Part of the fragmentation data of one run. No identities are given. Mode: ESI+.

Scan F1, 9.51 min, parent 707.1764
707.177 100
365.138 52
357.072 19
355.075 12
366.141 12
223.068 10
301.062 10
356.076 9
299.066 7
360.036 7

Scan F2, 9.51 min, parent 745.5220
742.502 100
745.522 93
743.005 87
743.509 43
744.008 23
175.135 7
389.255 6
720.004 5
742.007 5
563.388 5

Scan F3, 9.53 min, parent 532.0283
532.027 100
505.343 6
389.253 5
337.111 4
203.098 4
529.416 3
87.046 3
307.104 3
184.895 3
175.071 3

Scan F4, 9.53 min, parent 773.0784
447.297 100
389.255 92
505.340 76
117.092 75
563.382 74
621.426 65
175.135 64
679.468 52
737.510 46
115.077 38

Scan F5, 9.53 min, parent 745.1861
745.184 100
742.504 50
743.004 49
743.506 24
117.094 6
741.994 5
719.493 4
233.176 4
525.357 3
186.124 3

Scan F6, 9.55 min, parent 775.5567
447.297 100
117.092 93
389.256 92
505.340 90
563.382 81
621.426 69
175.135 68
679.467 64
115.077 53
737.510 51

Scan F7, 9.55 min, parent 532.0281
532.027 100
337.111 11
529.412 5
203.094 5
237.112 5
209.032 4

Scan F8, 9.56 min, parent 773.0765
771.524 100
447.297 60
117.093 57
389.254 53
505.340 52
563.381 46
621.424 40
175.135 40
679.466 36
115.077 31

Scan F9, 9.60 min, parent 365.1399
365.140 100
284.297 29
243.098 10
80.950 8
285.300 6
149.027 5
184.893 4

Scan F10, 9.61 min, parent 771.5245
771.524 100
117.093 6
175.135 5
505.339 5
115.076 5
447.298 4
621.427 4
679.464 4
748.523 3
389.256 3

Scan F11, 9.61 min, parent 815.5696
815.569 100
786.545 2
787.044 2
447.300 1
787.553 1
505.342 1
389.256 1
737.505 1
563.388 1
621.425 1

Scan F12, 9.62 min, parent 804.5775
389.256 100
117.093 94
447.298 92
563.382 87
505.339 77
175.135 72
679.466 61
621.421 57
737.510 52
795.552 43

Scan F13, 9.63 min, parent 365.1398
365.139 100
284.298 77
243.101 18
285.308 12
284.266 5
363.192 4
105.036 4
149.026 4
324.365 3

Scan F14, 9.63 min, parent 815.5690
815.568 100
117.093 1
621.421 1
505.340 1
447.299 1
679.464 1
563.386 1
389.255 1
786.550 1
175.135 1

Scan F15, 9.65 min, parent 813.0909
505.339 100
447.297 76
563.383 72
175.134 69
679.469 68
389.254 66
737.511 55
621.423 52
795.552 47
117.093 43

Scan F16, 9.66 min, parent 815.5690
815.569 100
505.339 1
447.299 1
389.254 1
175.134 1
679.467 1
117.093 1
621.426 1
737.508 1
563.381 1

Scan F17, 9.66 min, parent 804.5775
117.092 100
505.339 93
447.297 85
389.254 82
563.382 79
621.424 73
175.135 72
679.467 62
737.511 51
233.177 42

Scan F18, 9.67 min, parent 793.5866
117.092 100
175.135 77
108.087 66
233.177 45
157.124 42
137.108 39
115.076 39
87.046 25
99.082 23
367.273 19

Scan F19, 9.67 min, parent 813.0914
563.382 100
117.093 98
389.255 96
447.298 89
505.341 85
679.467 78
737.509 77
175.134 73
621.426 73
795.556 54

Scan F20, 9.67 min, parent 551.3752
551.376 100
447.298 3
389.253 3
337.108 2
549.700 2
548.425 2
298.346 1
138.093 1
156.105 1
438.294 1

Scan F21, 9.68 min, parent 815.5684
815.569 100
447.298 1
505.341 1
621.424 1
389.255 1
679.468 1
563.385 1
175.134 1
117.093 1

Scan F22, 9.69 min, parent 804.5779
447.297 100
389.255 87
117.093 85
505.341 85
563.382 76
175.135 73
621.424 65
679.469 63
737.510 44
233.177 43

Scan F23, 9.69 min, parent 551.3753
551.376 100
389.256 3
174.073 2
447.302 2
549.366 2
505.341 1
549.417 1
313.207 1
203.096 1
115.077 1

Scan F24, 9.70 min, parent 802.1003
447.298 100
505.339 96
389.255 92
117.092 87
621.425 80
563.383 80
175.134 70
737.510 67
679.469 66
233.177 45

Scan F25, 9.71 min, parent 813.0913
505.340 100
563.383 88
621.424 86
447.297 81
679.466 66
389.255 64
117.092 63
737.509 62
175.135 60
795.551 45

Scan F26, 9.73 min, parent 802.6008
447.298 100
389.255 97
505.341 91
801.048 87
800.546 85
117.093 83
175.134 82
621.424 78
563.384 76
679.469 66

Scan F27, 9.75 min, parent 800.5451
800.545 100
117.092 33
447.297 32
505.341 29
389.255 26
563.382 25
679.469 23
621.425 22
175.135 20
737.510 18

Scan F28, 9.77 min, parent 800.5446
800.546 100
117.092 16
505.340 13
621.425 12
389.256 12
447.297 12
563.382 10
175.135 10
679.467 9
115.076 8

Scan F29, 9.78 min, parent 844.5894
844.589 100
815.567 9
816.070 9
816.577 3
679.466 1
817.074 1
447.297 1
117.093 1
737.512 1
563.386 1

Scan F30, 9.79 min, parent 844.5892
844.591 100
815.570 4
816.069 3
117.093 1
816.571 1
621.419 1
389.258 1
447.295 1
679.464 1
337.111 1

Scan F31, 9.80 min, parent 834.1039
117.092 100
447.296 99
505.338 82
563.383 78
389.255 77
621.424 74
679.466 65
175.134 56
737.515 49
115.077 43

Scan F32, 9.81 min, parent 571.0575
571.057 100
337.108 6
445.287 2
389.254 2
447.296 2
505.342 2
331.214 2
233.084 2
408.247 2
552.479 2

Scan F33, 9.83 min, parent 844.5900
844.590 100
505.341 1
447.296 1
186.126 1
563.383 1
621.425 1
679.469 1
815.573 1
175.135 1
389.253 1

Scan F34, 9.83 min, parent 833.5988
447.296 100
117.092 85
389.256 82
505.342 73
563.382 71
621.426 70
175.135 68
679.467 60
737.510 50
795.551 45

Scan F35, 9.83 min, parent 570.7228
570.721 100
140.074 2
563.382 1
337.108 1
261.112 1
365.143 1
447.301 1
389.254 1
117.094 1
331.213 1

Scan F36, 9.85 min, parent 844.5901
844.590 100
505.340 1
447.296 1
679.464 1
621.422 1
175.134 1
563.383 1
389.257 1
737.511 1
186.124 1

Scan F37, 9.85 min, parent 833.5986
447.297 100
117.092 86
389.254 86
505.340 82
175.135 82
563.382 73
621.424 70
679.467 63
737.509 56
233.178 44

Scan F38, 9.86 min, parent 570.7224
570.722 100
563.380 2
389.256 2
447.298 1
438.290 1
232.113 1
505.342 1
117.093 1
255.157 1
337.105 1

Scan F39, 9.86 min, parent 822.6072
117.092 100
175.135 90
108.088 60
233.177 51
115.077 49
87.046 37
157.124 33
137.108 24
764.533 24
99.082 24

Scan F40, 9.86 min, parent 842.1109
505.341 100
621.423 85
679.466 81
447.296 73
563.383 69
117.092 67
737.510 65
389.257 63
175.135 54
186.125 50

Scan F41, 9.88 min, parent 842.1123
447.297 100
737.508 84
563.383 83
505.337 76
389.254 75
621.425 71
117.093 62
679.469 61
795.552 53
186.126 52

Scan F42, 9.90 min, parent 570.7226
570.722 100
447.299 2
389.259 1
138.094 1
568.501 1
563.379 1
505.342 1
409.270 1
117.091 1
156.103 1

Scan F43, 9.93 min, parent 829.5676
829.565 100
563.381 33
389.254 30
117.092 29
505.340 29
447.297 27
679.467 25
621.424 24
175.134 24
737.508 20

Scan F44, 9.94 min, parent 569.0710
138.093 100
156.104 79
563.389 56
550.486 44
389.252 41
505.334 35
331.215 35
117.092 31
467.310 31
447.288 28

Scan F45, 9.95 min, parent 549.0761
117.091 100
115.076 85
87.045 84
175.133 79
337.108 66
494.024 66
547.375 41
546.479 36
546.370 34

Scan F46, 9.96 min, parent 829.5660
829.565 100
505.339 21
563.381 19
447.297 18
117.092 17
389.254 17
175.134 16
621.424 15
679.466 14
737.509 14

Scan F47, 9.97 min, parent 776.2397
355.072 100
299.065 54
371.105 46
359.032 43
223.067 38
356.073 34
285.012 31
429.093 23
373.096 17
357.070 17

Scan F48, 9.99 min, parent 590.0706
590.070 100
184.890 2
365.141 2
587.429 2
337.104 2
505.335 2
496.334 1
447.293 1
587.504 1
295.119 1

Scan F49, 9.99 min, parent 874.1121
874.112 100
872.601 8
845.091 4
844.587 4
845.596 2
621.427 2
563.378 1
679.468 1
117.092 1
505.329 1

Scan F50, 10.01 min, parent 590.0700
590.070 100
389.257 3
505.339 2
563.381 1
365.144 1
447.290 1
409.273 1
175.138 1
204.089 1
295.196 1

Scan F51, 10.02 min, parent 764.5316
764.531 100
438.288 3
467.314 3
496.331 3
117.092 2
438.796 2
389.254 2
737.511 2
175.136 2
380.249 1

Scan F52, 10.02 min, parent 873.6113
873.610 100
447.295 2
563.381 1
505.337 1
679.460 1
844.590 1
621.426 1
175.135 1
845.101 1
389.256 1

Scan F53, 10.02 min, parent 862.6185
117.092 100
447.296 90
505.338 79
389.255 69
175.135 64
563.381 63
621.423 59
679.470 56
737.508 51
233.176 50

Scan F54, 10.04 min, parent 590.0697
590.070 100
389.253 2
447.298 1
505.335 1
409.268 1
467.313 1
371.243 1
563.386 1
331.213 1
175.135 1

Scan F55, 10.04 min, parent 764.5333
764.532 100
496.334 2
554.378 2
117.093 2
438.294 2
409.775 2
467.310 2
525.358 2
337.106 1
389.255 1

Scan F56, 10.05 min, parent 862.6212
447.297 100
117.092 83
389.254 79
505.339 77
563.381 74
175.134 71
621.425 68
737.507 64
679.468 62
233.176 47

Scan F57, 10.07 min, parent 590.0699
590.070 100
563.386 1
389.253 1
447.296 1
505.342 1
438.292 1
467.312 1
117.092 1
175.134 1
448.298 1

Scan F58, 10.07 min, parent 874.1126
874.112 100
872.603 6
621.425 1
505.341 1
737.509 1
563.382 1
389.254 1
447.299 1
175.134 1
679.470 1

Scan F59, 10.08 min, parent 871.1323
621.423 100
505.339 97
563.383 94
447.297 91
679.467 90
389.254 86
175.135 79
737.509 73
117.092 72
795.551 69

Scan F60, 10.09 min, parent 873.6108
873.611 100
505.340 1
563.383 1
737.510 1
447.295 1
621.424 1
679.470 1
389.256 1
117.092 1
795.557 1

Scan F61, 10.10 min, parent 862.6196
447.297 100
117.092 87
389.255 87
563.382 83
505.341 81
679.466 81
621.425 79
175.134 76
737.508 69
795.554 53

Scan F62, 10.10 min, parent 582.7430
447.299 100
389.255 98
438.290 60
380.246 58
409.270 57
505.338 47
313.202 46
467.312 44
175.134 42
117.093 42

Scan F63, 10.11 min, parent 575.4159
108.087 100
117.093 77
175.135 66
505.339 64
575.417 61
389.253 49
447.294 43
157.123 41
115.077 40
563.384 39

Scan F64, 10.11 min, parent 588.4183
447.296 100
389.253 83
563.379 78
505.341 63
117.092 50
175.134 37
409.270 34
438.796 34
331.207 33
438.290 32

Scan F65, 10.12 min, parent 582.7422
409.269 100
447.297 96
389.254 87
117.092 82
438.294 80
380.247 65
505.340 63
313.203 62
467.315 56
496.333 42

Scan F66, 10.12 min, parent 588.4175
447.298 100
389.253 91
505.340 80
563.383 66
331.212 51
409.272 43
117.093 40
438.296 39
313.206 39
558.023 39

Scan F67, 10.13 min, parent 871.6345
447.297 100
679.465 95
621.424 93
563.385 85
505.338 83
117.093 80
389.257 77
795.550 74
737.511 69
175.135 66

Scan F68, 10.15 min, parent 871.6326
447.298 100
563.383 86
679.466 85
505.341 85
389.254 76
117.093 73
621.425 73
737.508 72
175.135 56
795.557 52

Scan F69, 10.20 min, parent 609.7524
609.752 100
389.254 2
447.295 2
438.290 2
467.311 2
505.340 2
563.377 1
438.794 1
496.335 1
371.249 1

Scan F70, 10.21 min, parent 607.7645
447.297 100
389.254 89
563.383 86
505.340 84
605.431 63
371.239 55
438.293 53
331.206 53
409.270 46
496.332 45

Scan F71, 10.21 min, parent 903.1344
903.133 100
901.621 8
679.466 2
621.423 2
505.336 2
795.546 2
389.254 2
447.296 2
737.508 1
874.110 1

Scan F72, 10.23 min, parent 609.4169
609.416 100
447.293 2
563.381 2
505.339 1
389.253 1
117.093 1
175.136 1
438.290 1
380.247 1
409.271 1

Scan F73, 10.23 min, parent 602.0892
447.295 100
409.271 68
117.093 64
438.291 60
389.255 59
467.312 50
380.249 50
496.335 39
505.339 37
175.135 34

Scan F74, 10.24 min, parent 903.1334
903.133 100
901.622 8
679.473 2
117.091 2
447.298 2
737.514 1
389.260 1
563.380 1
795.545 1
175.134 1

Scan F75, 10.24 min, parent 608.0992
447.296 100
505.340 88
389.254 83
563.380 54
117.092 52
438.290 49
409.273 47
467.315 39
175.136 34
351.227 34

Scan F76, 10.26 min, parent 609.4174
609.417 100
505.340 2
447.296 2
563.383 2
389.255 1
438.293 1
409.271 1
467.316 1
496.331 1
117.093 1

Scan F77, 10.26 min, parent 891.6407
117.092 100
447.299 99
175.134 97
621.426 92
389.253 84
679.464 79
563.379 78
505.339 73
737.510 69
888.109 68

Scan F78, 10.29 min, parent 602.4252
447.296 100
438.290 100
389.254 87
467.314 67
380.249 64
117.092 58
409.273 57
505.337 56
175.134 42
351.227 42

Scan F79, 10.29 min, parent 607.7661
447.298 100
389.253 89
563.384 76
505.340 70
467.312 68
409.271 53
438.289 52
117.092 48
175.134 44
380.248 42

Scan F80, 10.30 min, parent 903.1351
903.134 100
901.622 4
447.298 2
737.509 2
679.467 2
621.423 2
505.340 1
389.256 1
117.093 1
795.548 1

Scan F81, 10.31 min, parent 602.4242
447.296 100
389.254 94
438.292 93
409.269 82
505.337 73
467.312 71
380.247 66
117.092 50
175.135 47
496.334 46

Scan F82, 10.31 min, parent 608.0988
447.297 100
563.383 86
505.339 81
389.255 75
438.289 73
117.093 56
467.312 50
496.332 48
380.248 47
409.270 45

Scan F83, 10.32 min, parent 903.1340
903.132 100
901.627 3
117.092 2
505.336 2
679.469 2
621.423 2
737.513 2
563.380 1
447.297 1
175.133 1

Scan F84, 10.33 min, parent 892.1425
117.092 100
447.295 97
389.254 93
621.423 91
175.134 89
563.383 82
737.510 77
679.464 74
505.340 74
157.124 53

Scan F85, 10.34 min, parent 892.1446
117.092 100
389.254 95
447.297 93
679.465 92
737.508 86
563.382 79
505.342 78
621.422 71
175.134 70
795.555 65

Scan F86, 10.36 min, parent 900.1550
117.093 100
186.126 80
737.510 75
563.379 69
389.255 68
175.134 67
621.424 66
679.467 61
505.335 53
795.551 49

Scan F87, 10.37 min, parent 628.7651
628.764 100
496.334 3
505.340 2
447.298 2
409.272 2
609.749 2
563.377 2
621.430 2
389.254 2
561.367 2

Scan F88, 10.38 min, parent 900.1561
621.424 100
563.379 99
505.340 85
795.554 82
679.463 80
117.094 59
737.514 52
389.257 51
186.126 47
448.295 46

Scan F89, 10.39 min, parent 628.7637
628.765 100
389.256 3
447.295 3
438.793 2
563.380 2
505.338 2
467.313 2
496.335 2
621.425 2
380.248 1

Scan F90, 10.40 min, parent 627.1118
624.039 100
447.296 35
389.253 29
621.423 26
505.342 24
438.292 23
563.384 21
496.332 18
117.094 17
380.245 16

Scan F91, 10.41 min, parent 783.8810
783.880 100
525.357 8
496.335 7
467.315 5
737.503 5
764.522 5
380.249 4
447.292 4
409.269 3
322.207 3

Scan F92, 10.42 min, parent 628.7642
628.763 100
447.297 3
621.423 3
505.336 2
389.256 2
409.268 2
117.091 1
563.378 1
438.292 1
467.315 1

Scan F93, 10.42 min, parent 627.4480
624.039 100
447.296 82
505.340 78
389.252 71
563.380 60
621.425 55
438.292 50
175.133 45
409.271 43
525.352 40

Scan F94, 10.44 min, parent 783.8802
783.879 100
554.373 6
389.260 6
438.293 6
496.333 5
380.249 4
583.395 4
467.308 4
409.769 4
563.389 3

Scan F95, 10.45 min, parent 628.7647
628.764 100
447.298 2
389.254 2
505.340 2
621.424 2
563.381 2
438.292 1
409.270 1
467.313 1
496.335 1

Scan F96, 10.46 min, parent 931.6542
931.652 100
679.463 4
447.296 4
621.427 3
795.548 2
505.342 2
853.598 2
233.177 2
175.133 2
737.505 2

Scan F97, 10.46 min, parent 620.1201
540.010 100
477.993 38
558.022 33
475.998 22
393.975 22
455.992 16
413.979 13
438.290 13
415.977 13
409.270 12

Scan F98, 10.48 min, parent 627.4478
447.297 100
621.424 75
505.341 73
389.254 73
563.382 63
467.311 60
438.293 57
624.040 52
409.271 51
117.092 45

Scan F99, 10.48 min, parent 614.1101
108.087 100
117.092 81
175.134 68
505.339 66
447.295 62
115.076 59
389.254 58
563.381 55
157.123 47
87.045 43

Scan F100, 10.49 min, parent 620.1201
540.010 100
477.993 36
558.022 26
475.997 19
455.992 18
447.297 18
393.975 18
438.292 17
467.312 16
409.270 16

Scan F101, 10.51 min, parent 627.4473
621.425 100
447.297 100
389.255 82
505.339 79
563.382 76
438.291 65
467.310 58
117.092 52
409.270 52
624.040 46

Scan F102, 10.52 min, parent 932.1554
932.155 100
737.513 3
679.463 3
930.642 3
621.426 2
447.293 2
389.257 2
853.606 2
563.378 2
117.093 2

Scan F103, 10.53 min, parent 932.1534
932.155 100
737.504 3
563.382 3
930.648 2
679.465 2
389.256 2
795.540 2
680.472 2
853.593 2
505.341 2

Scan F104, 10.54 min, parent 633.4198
630.100 100
629.768 72
630.435 32
629.429 18
630.770 15
633.426 13
621.419 7
629.096 6
447.299 6
563.387 5

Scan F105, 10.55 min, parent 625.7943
623.038 100
622.035 37
447.297 26
505.339 21
389.256 21
621.423 20
624.039 18
563.383 17
409.271 17
467.312 16

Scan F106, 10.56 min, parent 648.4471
648.445 100
337.107 20
629.104 4
338.109 4
409.269 3
438.289 3
447.298 3
389.254 3
646.763 3
387.241 2

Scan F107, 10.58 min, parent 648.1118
648.111 100
337.107 10
447.294 4
621.420 3
563.381 3
117.092 2
389.253 2
505.343 2
438.291 2
629.101 2

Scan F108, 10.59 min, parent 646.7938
337.107 100
447.295 98
621.424 81
505.340 77
438.292 76
409.268 72
389.252 70
563.381 68
380.250 61
438.790 58

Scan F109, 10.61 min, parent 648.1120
648.112 100
337.106 5
447.294 3
409.270 3
505.340 3
389.254 2
563.380 2
621.423 2
313.201 2
380.250 2

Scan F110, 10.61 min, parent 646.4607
447.295 100
389.254 91
438.291 87
409.272 84
621.419 82
505.340 74
563.380 71
351.227 69
117.092 64
467.314 59

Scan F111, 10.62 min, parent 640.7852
438.291 100
447.294 86
409.268 76
638.429 75
389.254 71
505.336 69
496.336 65
638.764 59
467.309 58
638.097 56

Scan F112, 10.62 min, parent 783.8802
783.879 100
737.506 4
496.334 4
467.311 4
525.355 4
409.270 4
438.292 4
679.473 3
583.395 3
467.808 3

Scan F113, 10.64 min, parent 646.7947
447.298 100
621.425 94
563.383 85
389.255 73
438.292 69
467.313 68
505.338 67
409.270 61
117.092 56
380.250 54

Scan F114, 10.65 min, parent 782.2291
438.291 100
467.311 79
409.273 72
554.379 68
496.334 67
737.501 57
525.353 54
467.813 53
525.854 45
389.257 45

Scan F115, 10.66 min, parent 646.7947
447.297 100
505.339 75
438.291 73
563.381 71
389.254 70
621.426 64
409.271 57
496.334 56
467.312 55
117.092 50

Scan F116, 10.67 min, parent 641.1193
438.291 100
409.270 98
389.254 92
447.298 91
467.312 89
117.093 70
380.250 67
496.331 64
175.133 58
505.338 49

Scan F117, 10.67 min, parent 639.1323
409.269 100
438.290 93
447.296 92
389.253 82
380.248 72
467.312 65
117.092 54
496.331 53
505.340 51
175.135 43

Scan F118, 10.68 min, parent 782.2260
467.312 100
409.269 94
496.337 88
525.351 85
467.814 66
380.249 66
117.092 62
438.290 62
679.468 61
554.376 55

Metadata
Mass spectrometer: maXis
Material: swab
Project: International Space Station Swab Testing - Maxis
